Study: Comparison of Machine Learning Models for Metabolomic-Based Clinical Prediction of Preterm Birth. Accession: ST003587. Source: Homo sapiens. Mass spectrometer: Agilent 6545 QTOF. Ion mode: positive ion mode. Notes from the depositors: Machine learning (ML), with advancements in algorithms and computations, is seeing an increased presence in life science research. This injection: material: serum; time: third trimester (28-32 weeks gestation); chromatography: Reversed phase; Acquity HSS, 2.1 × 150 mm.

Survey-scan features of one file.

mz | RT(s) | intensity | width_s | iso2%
976.572 | 298 | 6.3e2 | 10 | -
140.095 | 298 | 1.0e3 | 3 | -
414.200 | 298 | 9.4e2 | 3 | -
109.064 | 298 | 9.2e2 | 4 | -
814.480 | 298 | 6.9e2 | 16 | -
465.265 | 299 | 3.1e3 | 5 | -
279.180 | 299 | 9.4e2 | 4 | -
920.537 | 299 | 6.7e2 | 14 | -
742.301 | 299 | 6.2e2 | 3 | -
213.146 | 299 | 1.7e3 | 3 | -
706.413 | 299 | 7.8e2 | 16 | -
761.947 | 299 | 7.8e2 | 15 | -
179.064 | 300 | 4.3e3 | 4 | -
165.088 | 300 | 1.6e3 | 4 | -
211.131 | 300 | 1.2e3 | 3 | -
816.480 | 301 | 1.9e3 | 14 | -
760.945 | 301 | 1.8e3 | 14 | -
231.122 | 301 | 1.7e3 | 3 | -
691.412 | 301 | 6.6e2 | 23 | -
767.952 | 301 | 6.6e2 | 17 | -
213.110 | 301 | 6.2e2 | 5 | -
123.091 | 301 | 6.1e2 | 36 | -
221.114 | 301 | 1.7e3 | 9 | -
705.912 | 301 | 1.4e3 | 15 | -
175.073 | 301 | 9.5e2 | 4 | -
164.557 | 301 | 8.1e2 | 4 | -
372.224 | 301 | 8.9e2 | 4 | -
816.980 | 302 | 1.4e3 | 14 | -
204.102 | 302 | 6.6e2 | 7 | -
747.438 | 302 | 6.5e2 | 22 | -
362.189 | 302 | 1.7e3 | 4 | -
361.182 | 302 | 2.0e3 | 8 | -
279.119 | 302 | 1.6e3 | 4 | -
712.418 | 302 | 6.2e2 | 19 | -
817.481 | 303 | 1.1e3 | 16 | -
823.987 | 303 | 6.5e2 | 13 | -
235.093 | 303 | 3.0e3 | 4 | -
111.080 | 303 | 2.4e3 | 4 | -
153.090 | 303 | 1.1e3 | 4 | -
802.478 | 303 | 6.7e2 | 21 | -
768.453 | 303 | 6.0e2 | 18 | -
935.548 | 303 | 5.9e2 | 22 | -
255.120 | 303 | 3.1e3 | 4 | -
114.091 | 303 | 1.9e3 | 4 | -
872.515 | 304 | 1.9e3 | 11 | -
219.098 | 304 | 7.3e2 | 4 | -
386.273 | 304 | 6.2e2 | 7 | -
873.015 | 304 | 9.3e2 | 13 | -
240.092 | 304 | 7.2e2 | 7 | -
271.151 | 305 | 3.4e3 | 5 | -
129.110 | 305 | 1.7e3 | 7 | -
927.547 | 305 | 1.5e3 | 14 | -
479.244 | 305 | 8.3e2 | 6 | -
823.485 | 305 | 6.6e2 | 17 | -
872.012 | 305 | 1.5e3 | 13 | -
401.176 | 305 | 1.5e3 | 4 | -
257.171 | 305 | 1.0e3 | 3 | -
104.044 | 305 | 6.8e2 | 7 | -
188.070 | 305 | 6.8e2 | 4 | -
201.111 | 305 | 6.5e2 | 4 | -
177.088 | 306 | 1.8e3 | 4 | -
150.089 | 306 | 9.1e2 | 6 | -
244.107 | 306 | 7.7e2 | 4 | -
149.551 | 306 | 7.6e2 | 3 | -
359.166 | 306 | 7.5e2 | 6 | -
263.086 | 306 | 7.0e2 | 3 | -
212.059 | 306 | 6.6e2 | 6 | -
279.083 | 306 | 1.2e3 | 3 | -
251.184 | 306 | 8.2e2 | 8 | -
509.291 | 306 | 1.8e3 | 5 | -
124.557 | 306 | 1.1e3 | 7 | -
335.136 | 306 | 7.2e2 | 5 | -
983.080 | 306 | 1.2e3 | 12 | -
928.549 | 306 | 1.2e3 | 14 | -
384.203 | 307 | 1.3e3 | 4 | -
213.145 | 307 | 7.1e2 | 4 | -
145.070 | 307 | 7.0e2 | 5 | -
189.088 | 307 | 1.5e3 | 3 | -
233.114 | 308 | 7.7e2 | 6 | -
990.586 | 308 | 6.3e2 | 15 | -
984.578 | 308 | 6.2e2 | 18 | -
879.019 | 308 | 6.0e2 | 14 | -
483.292 | 308 | 8.3e2 | 4 | -
594.359 | 308 | 7.8e2 | 4 | -
232.984 | 309 | 1.9e3 | 8 | -
267.994 | 309 | 9.0e2 | 8 | -
663.265 | 309 | 7.5e2 | 4 | -
682.239 | 309 | 7.0e2 | 3 | -
211.131 | 309 | 6.8e2 | 6 | -
287.145 | 310 | 1.1e3 | 11 | -
674.256 | 310 | 8.8e2 | 4 | -
934.551 | 310 | 6.7e2 | 14 | -
247.093 | 310 | 8.2e2 | 7 | -
256.165 | 311 | 8.0e2 | 4 | -
165.088 | 311 | 6.3e2 | 6 | -
291.111 | 311 | 4.0e3 | 10 | -
406.215 | 311 | 1.2e3 | 4 | -
163.549 | 311 | 8.2e2 | 4 | -
297.179 | 311 | 6.4e2 | 3 | -
313.124 | 311 | 8.8e2 | 3 | -
143.035 | 312 | 6.1e2 | 4 | -
240.120 | 312 | 2.4e3 | 4 | -
405.208 | 312 | 1.9e3 | 8 | -
131.085 | 312 | 9.4e2 | 3 | -
267.156 | 312 | 1.4e3 | 4 | -
164.104 | 312 | 1.0e3 | 3 | -
553.317 | 312 | 8.6e2 | 5 | -
224.126 | 312 | 7.0e2 | 3 | -
188.082 | 313 | 9.6e2 | 4 | -
135.044 | 313 | 3.5e3 | 3 | -
317.192 | 313 | 3.4e3 | 9 | -
263.124 | 313 | 8.9e2 | 4 | -
207.099 | 313 | 3.8e3 | 3 | -
107.512 | 313 | 1.9e3 | 4 | -
86.999 | 313 | 1.0e3 | 3 | -
128.026 | 313 | 7.9e2 | 3 | -
208.130 | 314 | 6.1e2 | 8 | -
131.107 | 314 | 7.1e2 | 8 | -
123.056 | 314 | 3.0e3 | 10 | -
217.106 | 315 | 1.1e3 | 4 | -
403.192 | 315 | 9.8e2 | 4 | -
255.120 | 315 | 4.3e3 | 4 | -
283.114 | 315 | 3.1e3 | 4 | -
207.158 | 315 | 2.9e3 | 11 | -
728.749 | 315 | 1.6e3 | 4 | -
725.742 | 315 | 1.0e3 | 4 | -
731.756 | 316 | 1.6e3 | 4 | -
739.740 | 316 | 9.4e2 | 5 | -
736.731 | 316 | 8.9e2 | 4 | -
312.143 | 316 | 6.8e2 | 6 | -
130.123 | 316 | 1.2e3 | 3 | -
491.490 | 316 | 1.0e3 | 4 | -
742.748 | 316 | 6.3e2 | 5 | -
155.106 | 317 | 5.9e2 | 6 | -
321.130 | 318 | 3.2e3 | 6 | -
295.150 | 318 | 1.1e3 | 13 | -
386.240 | 318 | 8.1e2 | 5 | -
353.119 | 318 | 3.9e3 | 3 | -
271.151 | 318 | 2.8e3 | 5 | -
429.171 | 318 | 1.8e3 | 6 | -
329.156 | 319 | 9.9e2 | 5 | -
337.124 | 319 | 6.3e2 | 4 | -
450.240 | 319 | 7.9e2 | 4 | -
327.140 | 320 | 1.7e3 | 7 | -
287.124 | 320 | 1.1e3 | 4 | -
267.156 | 320 | 3.9e3 | 4 | -
257.135 | 320 | 2.2e3 | 4 | -
449.234 | 320 | 1.4e3 | 8 | -
223.093 | 321 | 2.9e3 | 7 | -
186.148 | 321 | 1.4e3 | 4 | -
231.023 | 321 | 9.3e2 | 4 | -
245.114 | 322 | 4.6e3 | 4 | -
189.096 | 322 | 6.4e2 | 8 | -
243.119 | 322 | 1.5e3 | 4 | -
293.134 | 323 | 7.9e2 | 8 | -
362.221 | 323 | 1.3e3 | 10 | -
218.211 | 324 | 3.4e3 | 3 | -
215.065 | 324 | 1.5e3 | 9 | -
447.218 | 324 | 1.1e3 | 3 | -
209.048 | 324 | 7.6e2 | 12 | -
208.168 | 324 | 6.2e2 | 3 | -
285.130 | 324 | 4.1e3 | 6 | -
225.109 | 324 | 1.5e3 | 4 | -
223.130 | 324 | 1.1e3 | 4 | -
153.090 | 324 | 7.6e2 | 12 | -
219.098 | 325 | 4.6e3 | 3 | -
331.171 | 325 | 8.4e2 | 11 | -
197.116 | 325 | 1.3e3 | 3 | -
305.134 | 325 | 8.8e2 | 7 | -
638.723 | 326 | 4.4e3 | 3 | -
619.750 | 326 | 4.4e3 | 3 | -
523.307 | 326 | 3.4e3 | 6 | -
197.078 | 326 | 2.2e3 | 4 | -
630.740 | 326 | 2.1e3 | 3 | -
237.109 | 326 | 1.4e3 | 15 | -
641.731 | 326 | 7.5e2 | 3 | -
649.713 | 326 | 6.9e2 | 3 | -
127.538 | 326 | 6.4e2 | 4 | -
493.260 | 327 | 1.1e3 | 7 | -
219.060 | 327 | 8.3e2 | 4 | -
145.016 | 327 | 8.4e2 | 4 | -
121.557 | 327 | 6.6e2 | 3 | -
209.114 | 327 | 4.0e3 | 4 | -
247.085 | 327 | 1.9e3 | 3 | -
221.077 | 327 | 7.1e2 | 5 | -
101.043 | 328 | 1.2e3 | 3 | -
107.070 | 328 | 1.1e3 | 4 | -
241.104 | 329 | 2.0e3 | 4 | -
359.007 | 329 | 8.9e2 | 3 | -
386.240 | 329 | 6.8e2 | 3 | -
223.168 | 329 | 6.6e2 | 4 | -
279.119 | 329 | 1.7e3 | 9 | -
183.062 | 330 | 1.3e3 | 4 | -
235.093 | 330 | 1.2e3 | 4 | -
123.080 | 330 | 1.2e3 | 5 | -
194.086 | 330 | 1.1e3 | 13 | -
191.067 | 330 | 2.5e3 | 5 | -
225.109 | 330 | 1.7e3 | 4 | -
95.085 | 330 | 8.1e2 | 4 | -
491.244 | 330 | 1.0e3 | 3 | -
125.096 | 330 | 8.3e2 | 4 | -
225.042 | 330 | 7.3e2 | 3 | -
255.158 | 331 | 2.6e3 | 2 | -
406.248 | 331 | 1.8e3 | 9 | -
208.086 | 331 | 1.8e3 | 2 | -
180.033 | 331 | 1.4e3 | 4 | -
335.143 | 331 | 1.2e3 | 3 | -
156.062 | 331 | 9.3e2 | 3 | -
284.056 | 331 | 7.1e2 | 3 | -
134.546 | 331 | 4.0e3 | 3 | -
233.075 | 331 | 3.5e3 | 3 | -
165.067 | 331 | 1.8e3 | 4 | -
291.179 | 331 | 1.3e3 | 3 | -
268.085 | 331 | 1.0e3 | 4 | -
259.119 | 331 | 9.6e2 | 3 | -
415.162 | 331 | 9.2e2 | 2 | -
421.179 | 331 | 6.2e2 | 2 | -
227.058 | 331 | 3.6e3 | 3 | -
139.006 | 331 | 1.8e3 | 4 | -
171.101 | 331 | 1.5e3 | 4 | -
125.541 | 331 | 1.5e3 | 4 | -
135.048 | 331 | 6.7e2 | 4 | -
309.130 | 332 | 2.0e3 | 5 | -
345.187 | 332 | 6.2e2 | 10 | -
497.307 | 332 | 6.1e2 | 5 | -
567.333 | 332 | 1.9e3 | 6 | -
233.137 | 332 | 1.6e3 | 3 | -
215.127 | 333 | 3.1e3 | 4 | -
156.560 | 333 | 1.7e3 | 4 | -
101.059 | 333 | 8.2e2 | 6 | -
375.197 | 333 | 1.2e3 | 9 | -
537.286 | 333 | 7.8e2 | 7 | -
136.046 | 333 | 6.6e2 | 5 | -
154.122 | 334 | 2.9e3 | 3 | -
329.156 | 334 | 1.1e3 | 12 | -
277.101 | 335 | 2.0e3 | 5 | -
241.104 | 335 | 2.3e3 | 4 | -
223.130 | 335 | 1.8e3 | 9 | -
241.141 | 335 | 1.1e3 | 4 | -
167.009 | 335 | 6.7e2 | 3 | -
355.134 | 335 | 6.0e2 | 4 | -
208.034 | 335 | 2.5e3 | 4 | -
339.017 | 335 | 8.5e2 | 3 | -
262.987 | 335 | 8.1e2 | 4 | -
324.053 | 335 | 6.6e2 | 3 | -
228.978 | 335 | 6.3e2 | 3 | -
202.017 | 336 | 4.4e3 | 3 | -
197.115 | 336 | 3.0e3 | 5 | -
217.989 | 336 | 1.4e3 | 4 | -
206.115 | 336 | 1.0e3 | 3 | -
283.027 | 336 | 9.4e2 | 3 | -
234.993 | 336 | 9.1e2 | 4 | -
253.037 | 336 | 7.9e2 | 3 | -
206.996 | 336 | 6.8e2 | 3 | -
213.073 | 336 | 6.7e2 | 4 | -
231.170 | 336 | 1.2e3 | 4 | -
249.109 | 337 | 3.2e3 | 10 | -
331.150 | 337 | 2.5e3 | 3 | -
217.081 | 337 | 2.0e3 | 5 | -
281.098 | 337 | 1.9e3 | 4 | -
208.130 | 337 | 1.3e3 | 9 | -
535.270 | 337 | 6.4e2 | 4 | -
155.106 | 337 | 5.9e2 | 11 | -
221.078 | 337 | 3.4e3 | 4 | -
285.167 | 337 | 3.4e3 | 3 | -
237.109 | 337 | 1.7e3 | 5 | -
319.150 | 338 | 1.6e3 | 3 | -
611.359 | 338 | 1.1e3 | 7 | -
271.114 | 338 | 9.9e2 | 5 | -
135.554 | 338 | 2.3e3 | 4 | -
237.145 | 338 | 1.6e3 | 4 | -
238.141 | 338 | 1.5e3 | 3 | -
205.083 | 338 | 1.2e3 | 10 | -
172.028 | 338 | 1.2e3 | 4 | -
351.109 | 338 | 1.0e3 | 3 | -
312.148 | 338 | 9.7e2 | 13 | -
188.000 | 338 | 6.9e2 | 4 | -
161.065 | 338 | 6.8e2 | 4 | -
131.001 | 338 | 3.7e3 | 3 | -
275.079 | 338 | 3.1e3 | 3 | -
213.110 | 338 | 2.7e3 | 5 | -
210.101 | 338 | 2.7e3 | 3 | -
292.069 | 338 | 1.5e3 | 3 | -
99.080 | 338 | 1.5e3 | 3 | -
191.128 | 338 | 7.5e2 | 3 | -
109.101 | 339 | 8.7e2 | 6 | -
71.085 | 339 | 8.4e2 | 4 | -
126.549 | 339 | 6.0e2 | 5 | -
167.118 | 339 | 2.9e3 | 4 | -
186.222 | 339 | 1.3e3 | 4 | -
419.223 | 340 | 1.5e3 | 8 | -
303.119 | 340 | 1.1e3 | 3 | -
265.140 | 340 | 1.0e3 | 7 | -
291.119 | 341 | 1.3e3 | 4 | -
235.130 | 341 | 7.1e2 | 4 | -
253.104 | 341 | 4.4e3 | 4 | -
234.112 | 341 | 9.8e2 | 4 | -
191.031 | 341 | 6.5e2 | 3 | -
177.088 | 341 | 1.4e3 | 7 | -
128.107 | 342 | 1.6e3 | 4 | -
220.131 | 342 | 2.1e3 | 3 | -
180.107 | 342 | 7.2e2 | 6 | -
339.187 | 342 | 6.6e2 | 6 | -
475.205 | 343 | 1.7e3 | 3 | -
239.124 | 343 | 1.7e3 | 5 | -
207.158 | 343 | 1.2e3 | 3 | -
423.197 | 344 | 8.2e2 | 4 | -
263.124 | 344 | 7.3e2 | 9 | -
199.094 | 344 | 6.8e2 | 7 | -
192.065 | 344 | 1.1e3 | 3 | -
287.145 | 345 | 1.8e3 | 4 | -
176.070 | 345 | 8.7e2 | 3 | -
463.249 | 345 | 1.3e3 | 8 | -
130.064 | 345 | 6.0e2 | 4 | -
253.140 | 346 | 1.8e3 | 5 | -
245.174 | 346 | 1.3e3 | 3 | -
151.069 | 346 | 6.0e2 | 3 | -
241.140 | 346 | 8.2e2 | 12 | -
224.126 | 346 | 7.5e2 | 4 | -
355.125 | 347 | 2.1e3 | 3 | -
397.145 | 347 | 1.7e3 | 5 | -
155.046 | 347 | 8.2e2 | 4 | -
301.118 | 347 | 8.0e2 | 4 | -
98.984 | 347 | 3.4e3 | 3 | -
310.200 | 347 | 6.2e2 | 6 | -
210.112 | 347 | 2.1e3 | 3 | -
343.135 | 348 | 1.2e3 | 3 | -
311.109 | 348 | 8.0e2 | 7 | -
299.143 | 348 | 7.6e2 | 9 | -
309.130 | 349 | 1.8e3 | 4 | -
238.141 | 349 | 1.3e3 | 4 | -
538.326 | 349 | 1.0e3 | 8 | -
327.176 | 349 | 1.6e3 | 4 | -
249.109 | 350 | 3.1e3 | 4 | -
200.127 | 350 | 2.5e3 | 4 | -
274.140 | 350 | 1.1e3 | 4 | -
228.120 | 350 | 8.5e2 | 4 | -
300.215 | 350 | 6.9e2 | 3 | -
269.099 | 350 | 6.3e2 | 6 | -
207.098 | 350 | 4.0e3 | 7 | -
359.007 | 350 | 9.2e2 | 3 | -
136.056 | 350 | 1.6e3 | 5 | -
191.128 | 351 | 2.9e3 | 3 | -
291.119 | 351 | 1.6e3 | 4 | -
507.275 | 351 | 1.2e3 | 8 | -
229.075 | 351 | 1.1e3 | 4 | -
156.067 | 351 | 9.1e2 | 4 | -
223.049 | 351 | 8.4e2 | 3 | -
425.211 | 351 | 7.8e2 | 3 | -
482.189 | 351 | 4.3e3 | 3 | -
71.085 | 351 | 2.9e3 | 5 | -
247.085 | 351 | 2.7e3 | 3 | -
235.092 | 351 | 2.6e3 | 5 | -
434.158 | 351 | 2.5e3 | 3 | -
202.112 | 351 | 2.0e3 | 3 | -
281.097 | 351 | 1.7e3 | 3 | -
405.205 | 351 | 1.6e3 | 3 | -
212.097 | 351 | 1.6e3 | 3 | -
155.038 | 351 | 1.6e3 | 4 | -
237.109 | 351 | 1.4e3 | 8 | -
297.171 | 351 | 1.1e3 | 3 | -
343.066 | 351 | 1.1e3 | 4 | -
251.088 | 351 | 1.1e3 | 9 | -
337.093 | 351 | 9.3e2 | 3 | -
291.051 | 351 | 8.8e2 | 4 | -
225.109 | 351 | 8.5e2 | 4 | -
324.134 | 351 | 8.0e2 | 3 | -
419.194 | 351 | 7.4e2 | 3 | -
403.228 | 351 | 6.3e2 | 4 | -
188.000 | 351 | 3.0e3 | 4 | -
205.082 | 351 | 2.5e3 | 3 | -
218.087 | 351 | 1.2e3 | 3 | -
290.044 | 351 | 1.0e3 | 5 | -
321.122 | 351 | 9.1e2 | 3 | -
91.054 | 351 | 8.8e2 | 5 | -
297.061 | 351 | 8.7e2 | 3 | -
86.517 | 352 | 9.3e2 | 6 | -
307.155 | 352 | 8.4e2 | 3 | -
360.056 | 352 | 7.3e2 | 4 | -
156.050 | 352 | 6.9e2 | 5 | -
327.141 | 352 | 6.6e2 | 4 | -
269.135 | 352 | 3.7e3 | 3 | -
112.990 | 352 | 1.1e3 | 5 | -
377.046 | 352 | 8.7e2 | 5 | -
581.349 | 352 | 3.6e3 | 7 | -
161.064 | 352 | 2.0e3 | 6 | -
239.088 | 352 | 1.2e3 | 11 | -
375.234 | 353 | 3.8e3 | 8 | -
351.134 | 353 | 3.4e3 | 3 | -
267.119 | 353 | 2.0e3 | 6 | -
295.114 | 353 | 1.3e3 | 4 | -
203.066 | 353 | 6.9e2 | 3 | -
241.104 | 353 | 1.3e3 | 6 | -
283.151 | 353 | 1.8e3 | 8 | -
367.133 | 353 | 7.6e2 | 4 | -
245.114 | 353 | 6.3e2 | 4 | -
265.104 | 354 | 1.3e3 | 4 | -
305.135 | 354 | 6.3e2 | 6 | -
221.114 | 355 | 3.8e3 | 4 | -
156.138 | 355 | 1.6e3 | 4 | -
